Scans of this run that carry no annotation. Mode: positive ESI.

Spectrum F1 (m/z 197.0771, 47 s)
> 60 %: 197.080
25–60 %: 163.073
5–25 %: 99.037	137.096
≤ 5 %: 153.076

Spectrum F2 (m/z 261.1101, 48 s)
> 60 %: 261.109
5–25 %: 237.017	242.152	243.146	250.065
≤ 5 %: 171.065	189.102	197.120	215.085	243.035	255.039	255.911

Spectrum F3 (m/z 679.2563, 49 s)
> 60 %: 365.136
25–60 %: 337.100	366.137
5–25 %: 338.107	365.068	367.147

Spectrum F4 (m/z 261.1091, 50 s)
> 60 %: 261.107
5–25 %: 98.101	139.079	163.080	189.094	201.020	213.074	233.064	235.043	235.125	241.027	245.087	251.057
≤ 5 %: 183.028	239.011

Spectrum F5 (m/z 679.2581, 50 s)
> 60 %: 365.131
25–60 %: 337.104	366.136
5–25 %: 338.095	365.063
≤ 5 %: 356.212

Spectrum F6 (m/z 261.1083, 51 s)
> 60 %: 261.109
5–25 %: 100.065	147.066	171.096	184.937	189.106	202.851	209.147	233.043	233.079	235.004	243.115
≤ 5 %: 113.059	115.027	139.072	214.104	245.038

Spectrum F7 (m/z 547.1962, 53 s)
> 60 %: 337.096
5–25 %: 191.056	233.040	233.075	237.047	336.995	338.055	338.109	344.912
≤ 5 %: 157.076	229.057	247.065	365.123	438.089

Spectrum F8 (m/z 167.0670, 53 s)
> 60 %: 102.967	125.050	162.005	163.000
25–60 %: 84.957	95.083	105.037	143.989	156.932	159.176	161.987

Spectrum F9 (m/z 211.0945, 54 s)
> 60 %: 149.061
25–60 %: 105.031	149.014
5–25 %: 106.857	150.055	151.068	172.990	175.084	176.029	187.032	204.954
≤ 5 %: 86.054

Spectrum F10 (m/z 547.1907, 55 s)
> 60 %: 337.101
5–25 %: 233.073	234.073	338.105
≤ 5 %: 339.118

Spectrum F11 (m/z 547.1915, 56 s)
> 60 %: 337.102
5–25 %: 233.057	233.080	338.044	338.110	365.134

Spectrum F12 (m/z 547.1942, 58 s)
> 60 %: 337.105
25–60 %: 338.113
5–25 %: 157.083	233.084
≤ 5 %: 251.035	278.988	338.019	339.102

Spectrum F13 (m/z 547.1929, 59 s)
> 60 %: 337.103
5–25 %: 157.089	233.062	233.078	338.103
≤ 5 %: 339.111

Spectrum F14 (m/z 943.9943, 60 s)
> 60 %: 943.993
5–25 %: 166.936	382.825	612.517	687.945	703.406	741.046	801.890	901.976
≤ 5 %: 317.941	412.446	534.937	564.948	647.150	661.302	663.557	689.064	691.677	768.894	790.973

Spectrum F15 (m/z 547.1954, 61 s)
> 60 %: 337.100
25–60 %: 338.110
5–25 %: 233.076
≤ 5 %: 527.158

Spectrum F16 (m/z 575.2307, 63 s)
> 60 %: 337.106	365.136
25–60 %: 261.110
5–25 %: 212.069	232.125	233.076	243.102	262.112	263.100	265.154	295.061	313.036	313.217	324.881	337.028	366.112	366.142	367.143	396.994	422.138	443.985	572.199

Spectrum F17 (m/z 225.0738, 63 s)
> 60 %: 225.075
25–60 %: 149.135
5–25 %: 99.085	124.075	146.106	163.108	189.048	195.087	204.058	207.143	208.011	213.984	215.000

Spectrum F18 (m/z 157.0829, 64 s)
> 60 %: 157.086
5–25 %: 97.067	116.973	127.936	139.076

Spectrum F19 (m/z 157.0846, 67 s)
> 60 %: 157.083
25–60 %: 139.115
5–25 %: 83.084	110.098

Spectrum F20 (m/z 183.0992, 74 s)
> 60 %: 183.095
25–60 %: 159.970
5–25 %: 101.061	125.054	147.115	155.058	166.088	177.984
≤ 5 %: 162.007

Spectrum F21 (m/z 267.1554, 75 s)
> 60 %: 267.153
25–60 %: 150.091	183.050
5–25 %: 111.124	201.090	209.086	214.000

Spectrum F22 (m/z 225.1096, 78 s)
> 60 %: 225.109
25–60 %: 163.158
5–25 %: 121.069	164.997	166.018

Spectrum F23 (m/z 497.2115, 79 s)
> 60 %: 337.102
5–25 %: 233.060	261.119	336.841	337.007	338.043	338.105	354.176	495.093
≤ 5 %: 298.998	365.123	431.137	478.176	495.173

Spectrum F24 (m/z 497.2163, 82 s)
> 60 %: 337.103
25–60 %: 338.110
5–25 %: 107.038	338.058
≤ 5 %: 261.104	335.315

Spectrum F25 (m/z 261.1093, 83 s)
> 60 %: 261.107
5–25 %: 167.113	184.085	194.958	219.021	232.089	259.077

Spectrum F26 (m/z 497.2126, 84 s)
> 60 %: 337.105
5–25 %: 337.059	338.081	338.110
≤ 5 %: 365.139

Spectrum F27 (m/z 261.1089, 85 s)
> 60 %: 261.110
5–25 %: 98.985	142.135	143.107	144.117	160.083	197.155	200.143	217.048	231.983	243.048	247.084	257.109
≤ 5 %: 182.961

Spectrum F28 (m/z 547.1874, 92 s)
> 60 %: 337.105
5–25 %: 139.957	233.078	234.084	337.056	338.095	338.122	400.177
≤ 5 %: 115.034	212.987	233.034	407.037

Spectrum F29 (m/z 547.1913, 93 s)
> 60 %: 337.107
25–60 %: 338.105
5–25 %: 174.048	233.070	233.083	365.140	397.127	401.963
≤ 5 %: 234.093	358.061

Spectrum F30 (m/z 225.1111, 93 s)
> 60 %: 119.090	206.120	207.071
25–60 %: 159.898	178.998	179.039	179.105	190.090	209.163	223.134

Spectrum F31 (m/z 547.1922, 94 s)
> 60 %: 337.108
5–25 %: 230.881	233.071	234.064	235.973	263.055	337.016	337.945	338.079	338.114	407.058
≤ 5 %: 315.122

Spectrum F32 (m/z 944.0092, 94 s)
> 60 %: 944.003
5–25 %: 195.068	340.916	362.933	384.069	406.970	480.474	530.885	536.959	558.976	592.926	658.737	663.575	679.005	719.008	887.858	921.303
≤ 5 %: 477.140	565.886	877.894

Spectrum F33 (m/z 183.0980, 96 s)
> 60 %: 183.096
5–25 %: 85.101	122.067	125.064	159.963	159.988
≤ 5 %: 147.014	160.975	164.070	165.104	171.159

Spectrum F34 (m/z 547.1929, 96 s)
> 60 %: 337.102
5–25 %: 233.046	233.080	303.099	338.106
≤ 5 %: 247.925	307.147	336.202	369.002	377.058

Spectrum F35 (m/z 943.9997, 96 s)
> 60 %: 337.099	348.429	394.991	471.456	862.025	902.011
25–60 %: 342.879	527.094	550.971	718.115	740.600	763.229

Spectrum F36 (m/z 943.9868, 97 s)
> 60 %: 944.001
5–25 %: 233.061	338.092	342.850	345.032	359.065	365.154	374.840	417.151	514.076	564.302	657.940	685.200	696.689	704.009	708.060	737.982	746.978	926.978
≤ 5 %: 429.080	497.170

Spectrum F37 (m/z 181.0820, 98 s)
> 60 %: 181.080
5–25 %: 159.962
≤ 5 %: 105.034	107.951	148.974	163.152	165.064

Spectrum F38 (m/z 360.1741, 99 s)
> 60 %: 163.075
5–25 %: 137.104	164.078	199.058	200.051	247.062	331.218	343.970

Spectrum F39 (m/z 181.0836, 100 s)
> 60 %: 181.083
≤ 5 %: 99.034	105.052	113.959	121.051	137.053	157.977	163.142

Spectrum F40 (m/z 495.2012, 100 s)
> 60 %: 337.103
25–60 %: 338.110
5–25 %: 247.041	267.061	279.096	291.079	292.972	293.218	295.092	324.657	336.912	337.008	337.035	338.181	339.107	457.004
≤ 5 %: 311.217	319.226	339.150	455.186

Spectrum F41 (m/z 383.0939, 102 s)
> 60 %: 383.090
25–60 %: 181.059	185.041	225.109	225.145	227.025	313.205	381.111
5–25 %: 183.101	185.012	221.067	225.074	227.112	243.111	292.089	315.173	367.073	381.044	381.207
≤ 5 %: 245.044

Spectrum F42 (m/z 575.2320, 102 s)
> 60 %: 261.107	337.104	365.139
25–60 %: 366.127
5–25 %: 181.047	189.167	229.772	234.089	261.231	265.144	281.093	330.009	338.109	341.271	364.966	365.056	367.093	409.099	419.202	514.802	536.930	539.299

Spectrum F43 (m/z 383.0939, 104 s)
> 60 %: 383.091
5–25 %: 183.083	183.104	184.105	185.034	195.057	207.099	211.065	213.083	221.037	221.132	247.063	312.235	354.169	356.200	363.206
≤ 5 %: 165.095	178.847	221.027	250.118	356.009	381.221

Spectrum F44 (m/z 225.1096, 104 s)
> 60 %: 76.997	149.131	151.067	160.117	181.125	195.034	212.984

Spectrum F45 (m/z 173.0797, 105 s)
> 60 %: 127.069	137.057
25–60 %: 109.058	109.100	115.072	126.970	139.065	146.052	150.017	155.061	155.092
5–25 %: 138.995

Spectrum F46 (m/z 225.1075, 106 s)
> 60 %: 225.104
5–25 %: 116.950	178.081	207.098

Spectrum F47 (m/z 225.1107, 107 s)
> 60 %: 109.056	190.086	207.102	207.139
25–60 %: 169.127	218.198

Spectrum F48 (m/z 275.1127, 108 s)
> 60 %: 114.093	147.042	167.984	205.094	235.097	247.065	253.101	257.013	258.084	258.166
25–60 %: 211.065	221.127	253.054	268.063	272.250	273.162

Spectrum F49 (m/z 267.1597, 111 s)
> 60 %: 267.159
25–60 %: 180.091	207.059	261.056
5–25 %: 232.104	243.050	249.093

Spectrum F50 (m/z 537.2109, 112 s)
> 60 %: 337.105
25–60 %: 338.107
5–25 %: 211.034	225.100	226.114	232.960	279.108	337.006	337.042	338.049	355.120	365.036	365.113	365.144	371.079	441.057
≤ 5 %: 223.083	227.117	243.010	291.081	535.144	535.188

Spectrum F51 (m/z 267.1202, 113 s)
> 60 %: 267.120
25–60 %: 263.055	265.101
5–25 %: 105.012	178.990	207.059	214.015	217.085	241.995	245.047	245.068	251.193

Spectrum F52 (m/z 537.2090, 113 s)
> 60 %: 337.106
25–60 %: 225.106	338.115
5–25 %: 120.080	223.085	252.093	337.002	337.044	337.804	338.057	361.088	365.133	365.161	535.198
≤ 5 %: 336.857

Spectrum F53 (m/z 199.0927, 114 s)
> 60 %: 199.093
5–25 %: 105.028	109.064	114.072	130.123	140.048	141.060	146.954	155.072	176.974	179.000	181.056	181.085
≤ 5 %: 101.048	182.079	183.101

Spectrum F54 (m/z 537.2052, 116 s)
> 60 %: 337.100
5–25 %: 225.106	338.107
≤ 5 %: 223.092	337.017

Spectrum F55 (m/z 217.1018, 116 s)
> 60 %: 183.103
5–25 %: 87.090	93.069	97.071	99.043	137.095	144.084	154.962	170.156	200.149	201.098	201.119	206.066	207.053
≤ 5 %: 127.063

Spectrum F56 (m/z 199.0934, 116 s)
> 60 %: 199.093
5–25 %: 108.092	111.041	111.081	155.034	156.071	157.155	166.058	183.099	189.043	192.023
≤ 5 %: 181.080	184.879	185.060

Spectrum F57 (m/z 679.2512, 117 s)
> 60 %: 365.135
25–60 %: 337.104
5–25 %: 337.045	338.082	338.106	366.137
≤ 5 %: 367.137

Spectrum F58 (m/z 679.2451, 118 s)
> 60 %: 365.132
25–60 %: 337.104
5–25 %: 337.047	338.110	366.067	366.134
≤ 5 %: 365.041

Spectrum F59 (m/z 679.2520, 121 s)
> 60 %: 365.135
25–60 %: 337.103	366.139
5–25 %: 338.106
≤ 5 %: 367.128

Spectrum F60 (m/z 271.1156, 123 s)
> 60 %: 271.117
5–25 %: 105.031	107.082	139.041	147.082	161.054	165.087	184.068	186.957	189.006	195.139	201.067	209.094	221.048	223.019	226.069	227.026	228.115	229.005	229.109	236.073	269.148

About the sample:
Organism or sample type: Homo sapiens
Acquired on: maXis
Study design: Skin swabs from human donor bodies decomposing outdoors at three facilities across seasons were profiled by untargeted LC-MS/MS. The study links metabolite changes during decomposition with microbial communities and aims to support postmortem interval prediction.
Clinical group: deceased
Method: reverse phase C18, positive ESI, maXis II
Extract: 80% methanol
Material: skin swab
Treatment: decomposition of donor body outdoors
Study: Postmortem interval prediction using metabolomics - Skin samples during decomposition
